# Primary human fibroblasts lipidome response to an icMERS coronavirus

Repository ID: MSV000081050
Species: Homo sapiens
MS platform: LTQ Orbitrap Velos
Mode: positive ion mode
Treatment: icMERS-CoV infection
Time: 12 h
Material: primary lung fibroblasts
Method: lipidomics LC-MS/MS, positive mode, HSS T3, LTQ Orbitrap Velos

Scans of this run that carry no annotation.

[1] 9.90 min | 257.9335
m/z 81.1142  15, 94.9503  6, 113.0717  13, 118.1016  8, 134.9912  24, 137.8953  10, 139.1650  18, 141.0408  8, 156.1558  15, 181.1862  9, 184.1929  8, 196.1665  7, 198.1350  51, 199.1804  33, 201.0915  5, 212.1542  63, 213.1907  63, 214.1363  18, 220.1790  59, 221.2064  8, 226.2601  44, 228.1045  8, 229.2660  17, 230.1629  27, 239.2967  24, 241.2580  100, 242.0818  9.

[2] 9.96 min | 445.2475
m/z 191.0355  3, 255.3024  5, 311.3373  2, 325.1728  5, 328.9561  2, 341.0934  4, 343.3259  2, 348.2666  3, 385.1720  13, 387.2990  7, 388.7611  2, 404.0961  2, 413.2835  2, 415.3075  5, 419.0352  2, 427.2765  13, 428.2590  12, 429.1878  100, 436.5026  3.

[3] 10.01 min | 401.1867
m/z 155.0622  6, 167.0168  7, 175.2182  9, 177.0057  6, 196.8690  20, 199.0463  7, 201.1103  13, 209.1905  5, 211.2645  6, 225.2080  5, 247.0274  14, 255.1585  7, 257.2393  8, 300.2726  9, 327.2235  9, 327.9703  5, 329.2949  7, 330.2295  9, 338.3758  14, 341.1967  29, 343.3332  20, 354.2598  8, 355.1449  5, 356.3361  17, 357.1266  23, 359.2276  9, 366.4149  5, 367.3422  10, 369.3589  7, 371.4373  5, 373.2514  6, 382.1983  8, 383.3445  100, 384.3034  18, 385.1562  5, 392.8680  19.

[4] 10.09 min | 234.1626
m/z 97.0957  2, 114.0642  2, 163.1125  29, 181.1409  32, 198.1471  100.

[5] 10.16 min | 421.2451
m/z 319.2365  95, 320.2841  3, 337.2322  16, 375.3351  9, 376.3510  100, 403.3492  3.

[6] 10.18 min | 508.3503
m/z 138.9579  8, 204.7939  10, 222.1020  11, 245.1531  7, 254.1382  13, 283.1456  13, 320.3223  10, 348.3158  30, 352.4141  7, 367.4120  7, 368.0907  9, 373.2610  8, 387.3385  15, 392.4305  15, 394.1707  8, 404.2058  10, 407.4236  10, 412.0103  11, 416.3232  8, 421.6757  7, 423.4121  26, 424.4893  10, 427.1342  21, 436.7992  7, 445.2129  11, 448.5446  34, 449.2959  7, 450.3587  24, 452.4388  12, 463.4070  10, 464.3110  8, 465.4236  8, 490.2992  100, 491.3041  58, 499.6575  76, 500.5972  13.

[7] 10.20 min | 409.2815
m/z 142.9424  4, 154.1542  6, 155.0059  4, 182.1677  4, 220.9651  5, 233.2623  3, 235.1592  4, 237.2187  6, 251.2220  8, 256.1736  4, 261.2325  4, 269.2578  5, 293.2480  4, 311.2982  15, 323.2847  4, 324.2212  4, 328.1874  3, 336.2675  4, 339.2594  4, 347.3469  8, 348.6878  3, 349.3167  25, 350.1271  6, 352.0593  4, 357.3645  5, 363.4397  8, 364.3643  8, 365.8337  6, 367.2570  5, 374.3292  30, 375.3576  3, 377.2912  6, 385.9385  4, 391.3365  100, 392.3286  50, 401.4379  4.

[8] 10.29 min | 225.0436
m/z 105.0335  100, 108.9039  2, 123.1169  2, 147.0443  3, 165.0559  3, 166.9576  73, 179.1794  3, 183.1149  3, 184.8884  2, 184.9685  5, 197.0955  3, 207.1744  8, 209.0293  27, 211.0080  9.

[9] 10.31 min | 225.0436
m/z 57.0235  2, 97.0292  7, 105.1061  57, 111.1419  15, 123.1510  9, 153.1807  2, 165.1252  12, 179.2225  16, 183.2061  15, 183.9520  2, 193.1701  3, 197.2223  5, 207.2077  100, 208.1110  10, 209.0442  61, 209.9037  7, 210.9981  13.

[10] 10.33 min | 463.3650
m/z 127.1514  4, 140.1416  4, 193.1582  7, 204.2498  4, 207.7570  3, 219.2263  4, 249.2498  5, 277.8824  6, 313.8982  9, 323.2651  5, 333.3184  3, 336.3375  10, 376.3399  70, 376.9571  6, 378.9214  9, 393.7220  5, 397.7732  4, 400.2914  4, 402.4607  6, 403.3154  13, 404.1652  4, 405.3458  14, 407.4229  7, 417.4526  3, 419.0916  12, 421.2654  15, 425.4613  5, 427.5252  6, 428.4974  6, 429.4795  3, 431.4218  4, 435.4156  4, 445.2263  71, 446.2151  75, 447.0320  4, 455.1013  100.

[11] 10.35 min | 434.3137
m/z 102.0940  5, 123.0676  8, 167.0923  5, 179.1258  9, 210.1948  4, 211.0112  5, 221.2006  4, 225.2529  5, 231.1624  3, 237.1504  3, 260.2021  5, 284.2239  7, 285.7638  5, 303.3476  4, 304.2280  4, 320.3351  6, 321.2047  6, 322.1884  12, 323.0500  14, 325.0508  10, 328.3761  5, 334.2614  10, 342.4261  3, 350.1819  100, 351.2286  4, 361.3818  6, 371.2549  5, 375.2411  7, 376.3075  39, 389.3904  17, 390.2429  9, 397.0026  4, 398.3931  5, 402.2854  29, 417.4410  13, 426.4944  4.

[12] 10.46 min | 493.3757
m/z 102.0200  63, 149.1567  3, 205.1696  2, 209.1383  3, 231.2923  2, 272.1938  3, 274.1758  2, 307.3609  3, 327.3814  3, 341.2306  2, 347.3933  2, 370.2987  2, 374.3698  3, 391.4312  3, 392.3027  100, 393.3319  3, 394.4090  5, 402.3770  3, 403.4930  3, 405.3048  3, 419.3922  4, 430.2415  2, 432.0229  4, 433.3325  14, 435.3082  16, 447.3446  2, 448.2763  13, 449.4243  6, 475.4402  17, 476.4291  19, 484.6640  6.

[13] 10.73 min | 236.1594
m/z 114.0660  4, 135.1265  4, 136.0832  5, 153.0053  5, 159.1179  3, 179.2108  3, 181.1062  35, 195.0710  16, 198.1590  100, 218.2443  11, 219.2083  4.

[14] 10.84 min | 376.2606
m/z 138.1405  4, 147.0428  4, 193.1239  4, 194.0111  3, 195.1578  5, 209.1850  10, 232.2894  6, 233.0544  7, 251.1555  5, 254.1297  7, 256.1666  12, 259.2339  7, 260.1742  22, 261.2706  5, 271.3272  3, 273.2347  4, 274.2324  10, 275.2451  28, 288.1515  4, 291.2618  22, 292.2917  54, 293.2256  100, 294.1700  5, 302.2328  20, 303.2358  10, 306.1654  24, 316.8898  6, 318.2603  16, 331.2989  45, 332.1457  20, 334.2517  17, 341.2719  20, 344.3383  12, 358.3218  90, 359.3702  52, 368.2026  4.

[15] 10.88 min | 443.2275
m/z 123.0453  6, 124.1265  9, 129.1017  6, 169.9417  5, 185.0876  6, 197.1617  9, 217.1641  24, 252.2278  7, 285.2004  17, 299.1742  7, 311.3309  6, 323.3233  10, 326.9669  10, 328.9859  9, 331.3085  12, 355.2606  6, 356.4352  7, 361.4341  5, 366.3605  7, 369.3639  6, 379.4118  6, 383.1835  70, 385.1168  9, 387.4455  27, 396.4014  18, 397.2455  15, 398.3503  10, 399.3457  21, 401.3434  7, 405.2290  10, 407.3499  10, 411.2338  14, 412.0652  6, 425.1797  100, 426.3766  46, 434.9589  11.

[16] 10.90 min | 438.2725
m/z 379.1986  7, 381.0813  3, 393.2792  10, 394.3264  35, 395.4104  2, 403.3918  4, 407.3700  2, 421.4522  17, 422.2683  100.

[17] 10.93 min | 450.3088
m/z 202.2587  2, 207.1910  2, 239.2342  4, 276.2384  2, 281.1085  2, 293.7721  4, 296.3279  3, 297.2801  2, 326.2520  3, 338.3457  3, 345.3571  3, 349.2262  2, 365.2904  7, 370.4476  6, 374.3029  4, 388.1817  3, 388.8300  5, 390.1763  17, 392.3584  100, 393.4300  4, 405.4071  20, 406.2185  6, 407.1413  4, 408.4534  3, 414.3665  4, 415.1876  7, 418.4993  11, 420.0531  4, 422.3014  3, 432.3744  38, 433.4377  27, 434.3508  3, 441.9382  15.

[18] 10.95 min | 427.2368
m/z 98.8869  4, 111.0103  11, 128.9348  31, 140.0522  3, 149.1128  6, 171.1839  10, 185.1952  24, 193.2196  5, 221.2245  12, 236.2775  4, 237.1768  6, 269.2909  100, 297.3317  7, 315.3041  51, 325.2689  3, 339.3126  7, 341.2178  18, 342.2808  5, 345.3073  4, 353.3677  8, 364.8233  3, 367.3776  7, 368.4306  4, 369.2886  10, 371.2888  9, 380.3686  3, 382.2198  5, 385.9325  3, 391.4497  4, 395.2557  6, 401.0464  3, 407.0803  4, 409.3807  41, 410.3857  14, 411.2933  7, 418.8344  21.

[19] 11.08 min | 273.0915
m/z 93.0865  6, 105.1251  3, 108.9547  3, 123.0960  5, 133.9292  7, 134.8187  5, 147.1125  3, 149.1221  10, 155.1790  2, 163.2070  4, 169.0314  10, 171.1193  7, 171.9809  4, 174.9683  3, 177.1695  6, 187.1536  11, 201.2006  3, 203.2379  10, 209.1753  6, 213.0720  6, 213.9742  7, 215.1452  21, 217.1371  56, 223.2376  5, 227.2518  6, 231.2125  22, 245.2179  41, 255.2594  100, 256.2715  5, 259.1025  4.

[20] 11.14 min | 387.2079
m/z 105.0500  14, 130.9214  7, 151.0982  6, 162.9852  6, 177.0925  16, 193.1020  11, 197.0258  14, 229.2039  44, 232.8952  11, 239.1034  9, 245.1790  6, 256.0920  6, 257.1411  17, 261.1164  11, 263.2007  7, 268.2561  9, 283.1917  6, 285.2024  33, 289.2676  14, 297.2617  14, 303.0106  15, 315.0842  8, 324.1686  17, 325.3467  12, 327.3017  15, 329.2892  15, 331.2576  100, 343.3184  23, 345.1338  9, 345.8328  7, 352.1728  7, 355.2805  26, 359.2491  11, 368.4357  11, 369.2853  77, 370.2224  42.

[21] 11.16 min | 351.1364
m/z 97.0122  3, 137.1621  4, 138.1061  33, 139.1547  3, 148.9967  4, 155.0811  2, 167.1084  13, 175.1655  4, 177.1777  6, 179.0659  7, 185.1200  10, 193.0938  7, 195.2436  5, 197.1440  5, 219.0806  4, 233.2541  4, 235.2288  4, 237.0866  3, 239.1577  3, 249.1665  6, 255.2634  7, 263.2841  3, 266.0050  7, 275.1109  3, 277.0962  5, 291.2928  5, 293.2032  12, 295.1994  3, 305.3262  17, 306.2063  4, 307.3559  14, 309.3527  8, 312.9080  3, 315.1111  7, 333.2833  100, 334.1044  16.

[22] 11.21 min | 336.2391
m/z 109.0595  5, 111.0286  7, 142.0585  8, 177.0842  4, 181.0104  8, 182.1032  9, 184.0673  6, 190.0933  11, 192.2039  4, 195.1310  6, 196.1083  14, 201.0471  2, 212.2161  6, 218.0254  13, 230.2129  8, 234.1619  7, 235.2076  17, 235.8291  6, 237.2556  3, 238.2616  12, 244.1123  11, 250.2058  12, 253.9558  12, 257.2690  8, 259.0156  2, 261.1378  15, 277.8932  2, 291.2585  100, 292.2428  14, 293.1409  8, 294.3368  5, 308.2335  4, 318.1747  79, 319.7026  7.

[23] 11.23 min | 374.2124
m/z 163.1268  2, 311.1671  2, 314.8564  4, 329.2664  100, 339.3559  3, 346.3250  4, 356.2525  13, 357.3756  8, 358.1305  2.

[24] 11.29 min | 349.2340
m/z 107.9992  3, 126.9956  2, 149.1397  11, 155.1347  7, 175.1658  11, 181.1347  3, 199.1827  6, 221.1165  12, 229.2557  8, 237.2633  6, 247.2509  17, 257.1966  11, 263.2693  3, 265.1808  5, 292.2609  8, 301.2729  6, 302.2677  6, 304.1115  5, 305.2672  2, 306.2286  3, 307.3126  9, 313.2737  4, 317.3752  5, 319.6655  5, 331.3582  100, 340.8540  14, 344.3529  2.

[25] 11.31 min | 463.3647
m/z 128.9358  10, 193.1639  9, 200.0947  5, 235.1771  11, 241.2058  10, 243.2577  15, 249.1265  9, 281.1342  7, 305.3618  6, 325.2161  13, 331.1619  9, 341.1537  5, 357.2756  9, 361.4296  10, 363.2138  5, 376.3987  94, 379.0527  16, 383.4263  10, 386.3924  8, 391.2654  6, 401.3923  15, 403.0841  37, 404.8364  23, 405.6598  30, 409.4380  5, 416.1837  7, 420.0328  8, 421.1960  11, 422.1787  5, 427.4493  6, 428.3497  11, 445.3100  85, 446.3304  100, 447.4203  9, 454.8616  25, 455.5555  14.

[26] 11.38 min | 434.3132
m/z 109.0408  9, 113.0299  11, 141.0987  8, 151.1624  7, 181.0642  8, 212.9951  8, 215.1260  7, 238.2049  7, 287.2539  11, 290.3436  15, 293.3487  8, 305.3440  8, 321.2826  25, 321.9630  19, 323.0370  54, 325.0936  33, 329.2734  7, 335.2845  6, 340.0359  11, 349.1517  18, 350.1023  9, 351.2827  13, 371.3516  22, 376.3227  60, 383.3227  12, 384.9168  15, 389.3699  34, 390.7413  32, 398.3910  18, 399.2333  17, 401.3498  9, 402.2498  12, 416.3245  100, 417.4010  49, 425.3713  9, 425.9863  14.

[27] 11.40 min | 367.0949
m/z 123.0805  4, 123.8705  3, 139.9873  3, 149.0062  14, 153.0943  4, 159.1565  4, 163.1688  4, 177.1509  4, 179.0928  3, 188.0083  3, 194.1696  7, 203.2339  7, 219.1479  3, 233.2477  3, 238.1804  3, 245.1344  33, 247.1794  3, 251.1945  4, 265.2526  4, 267.1678  7, 279.2110  7, 285.2656  7, 295.3171  8, 307.1410  10, 309.1048  92, 321.3708  40, 322.2414  6, 323.2547  9, 324.0369  7, 331.2635  10, 333.2042  3, 335.1660  8, 340.2319  45, 348.3823  5, 349.3073  100, 350.3896  10.

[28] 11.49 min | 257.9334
m/z 91.0534  19, 138.8609  18, 160.1402  18, 173.0577  31, 186.0652  22, 187.0738  100, 188.0790  22, 201.0896  66, 215.1059  45, 222.0463  14, 226.0371  19, 257.9315  42.

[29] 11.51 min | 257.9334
m/z 81.0644  14, 120.9504  10, 122.9638  11, 126.1522  10, 141.1123  3, 146.8307  24, 151.9579  3, 155.1070  5, 158.1789  28, 160.0143  12, 173.1109  28, 183.2228  19, 184.1066  12, 187.1638  43, 195.1928  3, 197.9661  4, 199.1970  16, 200.0853  38, 201.1268  100, 202.1586  23, 215.2043  32, 216.2024  32, 222.0434  17, 226.2563  6, 239.2433  11.

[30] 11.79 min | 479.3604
m/z 181.0998  2, 273.1213  3, 277.3145  2, 325.2343  2, 392.3026  100, 393.3836  4, 418.2438  2, 419.2790  8, 420.2411  4, 421.3054  4, 433.3153  2, 461.3578  19, 462.4748  13.

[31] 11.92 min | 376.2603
m/z 110.9721  9, 119.0689  6, 126.0019  6, 127.0904  6, 131.9941  5, 140.0652  4, 149.0360  7, 185.1775  8, 195.1504  4, 215.1573  21, 240.1847  8, 244.1481  11, 247.1796  4, 255.2237  9, 257.1526  6, 264.1557  5, 274.0726  6, 275.2117  5, 292.2603  76, 293.2685  73, 294.1613  5, 295.2286  16, 302.2823  51, 305.2726  17, 306.2490  37, 318.3859  6, 319.2247  6, 331.3772  16, 332.2695  16, 334.9698  13, 340.1783  6, 348.2471  7, 349.2025  4, 353.1023  11, 358.3195  100, 359.3198  65.

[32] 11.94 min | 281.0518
m/z 115.1316  2, 123.1338  6, 163.0999  4, 165.1234  2, 179.1969  4, 180.1727  2, 181.1923  3, 205.2224  3, 207.0677  10, 211.1825  4, 221.1143  7, 221.8907  4, 223.1527  4, 225.1502  4, 235.2383  11, 238.1713  3, 239.1472  6, 243.9448  2, 245.2981  36, 263.2159  100, 264.1892  6.

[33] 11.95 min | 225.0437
m/z 91.0544  4, 95.0850  3, 105.0335  43, 108.9040  4, 109.1005  3, 121.1025  2, 123.1169  7, 127.0757  4, 137.1333  3, 146.1688  2, 147.0442  5, 147.0813  3, 151.1197  2, 165.0568  2, 166.9576  100, 179.1798  8, 183.1119  5, 184.8897  6, 184.9682  6, 197.0972  4, 207.1745  8, 209.0294  12, 211.0082  4.

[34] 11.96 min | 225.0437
m/z 85.0714  2, 99.0413  3, 105.0711  20, 109.1209  6, 123.1281  10, 125.0835  8, 127.1001  7, 137.1064  6, 140.0138  4, 141.0921  15, 147.0177  5, 149.1116  4, 151.1281  5, 153.1245  4, 161.1028  8, 165.0802  22, 179.1917  20, 179.8753  2, 183.0580  9, 184.0336  7, 185.0065  5, 187.1284  3, 189.1968  5, 193.1311  3, 207.2525  100, 207.9245  5, 208.9818  49, 211.2151  7.

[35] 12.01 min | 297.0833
m/z 112.9821  13, 127.0823  6, 135.0959  6, 143.0028  3, 149.1566  2, 157.1092  3, 179.1146  2, 181.1497  6, 195.2077  8, 199.2186  2, 205.2439  6, 209.1741  3, 219.2422  9, 223.2679  3, 233.2206  6, 235.2986  3, 237.2489  6, 243.2570  3, 247.2627  5, 251.2847  10, 253.2982  2, 265.2985  6, 279.2376  100, 280.1884  5, 281.1322  29.

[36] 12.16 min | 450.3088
m/z 155.0013  7, 200.0878  6, 202.0547  7, 204.1664  9, 212.1751  15, 229.1119  7, 230.1768  6, 234.1485  6, 265.0826  6, 310.2694  7, 314.2681  10, 328.1930  7, 336.4158  9, 347.4178  8, 350.3629  6, 351.2697  7, 365.1962  40, 366.3640  5, 369.1084  11, 375.2874  9, 389.3952  13, 390.1925  33, 392.2268  100, 394.3290  20, 405.2096  31, 406.2850  11, 407.0330  11, 408.3009  8, 415.4362  15, 418.4126  10, 422.2279  12, 432.3434  53, 433.3611  63, 434.2990  13, 441.3043  42, 441.9859  11.

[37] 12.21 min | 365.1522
m/z 109.1012  6, 123.1170  6, 128.9535  5, 138.1440  4, 140.1445  6, 145.1004  3, 149.0600  5, 218.2317  4, 254.2506  4, 265.7138  3, 284.8717  4, 307.2654  5, 314.9077  4, 323.2896  5, 329.2498  7, 335.7897  3, 347.2563  11, 365.1527  100.

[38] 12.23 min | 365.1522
m/z 109.0765  3, 123.0949  4, 134.1093  10, 139.0087  3, 151.1353  10, 168.0217  4, 194.1829  4, 195.2030  11, 196.9781  8, 201.1385  15, 222.0673  7, 223.0839  5, 223.7479  10, 227.1110  5, 233.2890  5, 262.3138  4, 263.2729  3, 266.3160  5, 269.0295  3, 273.1797  4, 291.3277  5, 303.7488  6, 305.3686  11, 307.2643  17, 319.3732  26, 320.2633  14, 321.3718  7, 323.3395  12, 329.3873  4, 333.2835  7, 336.2621  4, 347.2991  100, 348.3815  8, 349.3414  6, 355.9269  5, 356.9278  4.

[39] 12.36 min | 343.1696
m/z 105.0696  12, 183.0531  2, 191.0942  2, 209.1499  4, 211.1875  2, 223.1678  13, 225.0801  3, 239.2009  8, 243.2316  7, 248.2927  2, 249.1754  4, 255.2722  3, 257.0336  2, 269.2502  7, 283.1768  5, 285.0508  3, 287.2148  5, 299.3024  4, 301.3408  4, 323.2940  2, 325.2878  100, 327.2164  3.

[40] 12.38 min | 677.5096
m/z 140.0851  3, 332.3174  2, 403.2028  2, 426.2537  7, 444.4394  4, 473.5141  8, 474.4651  18, 500.4739  4, 516.5150  3, 518.5721  3, 531.4376  4, 538.4042  100, 539.5126  4, 556.6584  3, 557.5148  2, 564.3871  6, 565.5238  62, 572.6592  21, 587.5318  4, 601.6015  4, 614.6498  3, 617.3337  2, 630.6254  13, 631.9177  3, 635.3704  2, 643.6419  12, 645.4474  14, 659.0367  3.
